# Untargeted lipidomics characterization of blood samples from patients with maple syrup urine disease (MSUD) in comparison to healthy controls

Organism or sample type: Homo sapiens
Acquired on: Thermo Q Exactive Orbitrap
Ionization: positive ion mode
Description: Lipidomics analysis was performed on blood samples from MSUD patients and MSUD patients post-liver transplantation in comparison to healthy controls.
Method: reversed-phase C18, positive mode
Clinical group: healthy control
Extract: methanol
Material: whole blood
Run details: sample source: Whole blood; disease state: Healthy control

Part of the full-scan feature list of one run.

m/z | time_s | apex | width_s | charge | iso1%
239.1280 | 138 | 2.7e4 | 99 | - | -
326.3780 | 138 | 2.6e4 | 13 | - | -
179.1544 | 138 | 2.6e4 | 13 | - | -
416.3734 | 139 | 2.7e5 | 6 | 1 | 30
231.1591 | 139 | 1.3e5 | 6 | - | -
552.4840 | 139 | 1.1e5 | 5 | - | -
129.0553 | 139 | 9.4e4 | 5 | - | -
456.4043 | 139 | 9.0e4 | 6 | - | -
189.1122 | 139 | 8.6e4 | 5 | - | -
536.4678 | 139 | 6.3e4 | 8 | - | -
413.3628 | 139 | 3.6e4 | 5 | - | -
402.3578 | 139 | 3.5e4 | 9 | - | -
264.1726 | 139 | 2.8e4 | 30 | - | -
478.1780 | 140 | 1.6e5 | 5 | - | -
508.4573 | 140 | 9.9e4 | 5 | - | -
823.5660 | 140 | 5.7e4 | 21 | - | -
820.5488 | 140 | 4.5e4 | 14 | - | -
181.1700 | 140 | 3.4e4 | 70 | - | -
829.5403 | 140 | 3.2e4 | 13 | - | -
344.2275 | 140 | 2.0e4 | 83 | - | -
168.1578 | 140 | 2.0e4 | 27 | - | -
992.7393 | 141 | 7.7e4 | 5 | - | -
1033.7652 | 141 | 7.5e4 | 5 | - | -
312.3258 | 141 | 7.2e4 | 5 | - | -
463.3528 | 141 | 7.0e4 | 6 | - | -
179.0638 | 141 | 6.0e4 | 139 | - | -
156.1497 | 141 | 4.1e4 | 59 | - | -
427.2818 | 141 | 3.3e4 | 5 | - | -
213.1486 | 141 | 2.8e4 | 125 | - | -
842.5897 | 143 | 2.4e5 | 14 | 1 | 51
967.5295 | 143 | 1.4e5 | 5 | - | -
844.6042 | 143 | 1.3e5 | 9 | 1 | 46
627.5340 | 143 | 1.3e5 | 5 | - | -
758.5316 | 143 | 1.1e5 | 14 | - | -
960.5564 | 143 | 1.0e5 | 5 | - | -
464.4310 | 143 | 9.8e4 | 6 | - | -
283.2016 | 143 | 3.6e4 | 63 | - | -
197.1650 | 143 | 3.1e4 | 74 | - | -
520.5091 | 143 | 2.9e4 | 47 | - | -
756.5167 | 144 | 1.8e5 | 8 | 1 | 53
